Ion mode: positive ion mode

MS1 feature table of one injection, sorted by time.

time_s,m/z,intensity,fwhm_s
324,156.965,1.3e1,3
325,110.017,1.9e1,7
326,112.013,2.6e1,2
326,139.988,1.3e1,5
326,154.998,9.2e0,7
328,114.974,1.0e1,6
328,659.183,4.9e1,3
328,685.178,2.1e1,3
328,156.976,1.1e1,4
328,117.933,1.0e1,6
329,128.950,6.6e1,16
329,100.510,1.3e1,8
329,141.959,3.8e1,9
329,156.963,9.1e0,5
330,112.010,2.0e1,3
330,110.015,2.0e1,4
331,744.192,3.0e1,3
331,331.069,2.4e1,4
332,115.969,9.1e0,4
332,186.955,4.3e1,19
332,718.208,1.1e1,3
333,671.186,2.0e1,4
333,829.198,1.1e1,4
333,171.988,1.0e1,4
333,182.977,9.3e0,5
333,177.051,1.2e1,3
334,835.267,2.1e1,5
335,114.974,1.2e1,4
336,186.958,3.5e1,7
336,595.287,2.1e1,3
336,159.969,1.3e1,5
337,100.506,1.3e1,11
337,117.946,9.6e0,5
337,110.016,2.0e1,14
337,114.966,1.4e1,5
338,171.990,1.3e1,5
338,130.006,1.0e1,8
338,111.520,8.1e0,7
339,660.194,2.9e1,3
339,156.973,1.8e1,4
340,599.291,4.6e1,4
341,429.103,9.1e0,5
342,567.169,5.2e1,3
342,405.114,2.0e1,4
344,186.956,4.7e1,5
344,100.510,1.8e1,4
345,773.234,2.8e1,5
345,113.963,6.2e1,61
345,112.014,2.5e1,33
345,229.138,2.0e1,2
345,117.929,8.2e0,2
346,213.148,2.9e1,4
347,549.112,1.9e1,2
348,112.957,1.6e1,5
348,271.190,9.1e0,4
349,579.132,5.8e1,4
350,558.155,6.1e1,2
351,719.213,2.0e1,4
351,115.959,1.6e1,5
351,171.991,2.2e1,2
351,760.187,1.2e1,4
352,115.965,1.7e1,16
354,237.953,3.7e1,4
354,110.017,1.8e1,17
355,156.962,1.1e1,3
356,689.203,2.1e1,6
356,182.975,8.6e0,4
356,115.961,1.6e1,7
356,358.133,1.4e1,3
357,114.970,1.6e1,5
357,1139.461,1.1e1,4
359,1279.199,1.6e1,3
359,171.989,1.0e1,4
359,117.927,1.0e1,4
359,169.979,1.8e1,6
361,100.507,1.5e1,11
364,775.195,4.7e1,4
364,700.191,4.2e1,3
364,111.519,9.1e0,4
364,110.019,2.0e1,3
364,139.989,1.6e1,5
365,159.962,1.4e1,4
366,111.019,5.2e1,5
366,158.004,2.0e1,7
367,186.956,4.4e1,16
369,128.950,6.2e1,46
369,112.016,2.4e1,29
369,169.979,1.6e1,6
369,182.972,1.1e1,4
370,186.952,3.5e1,7
370,111.984,3.0e1,5
370,100.510,1.2e1,12
371,1048.241,1.0e1,4
372,141.961,3.2e1,6
372,110.016,2.2e1,22
374,557.163,4.6e1,5
374,801.205,1.5e1,3
374,171.140,8.5e0,4
375,558.148,2.0e1,3
375,158.001,1.6e1,11
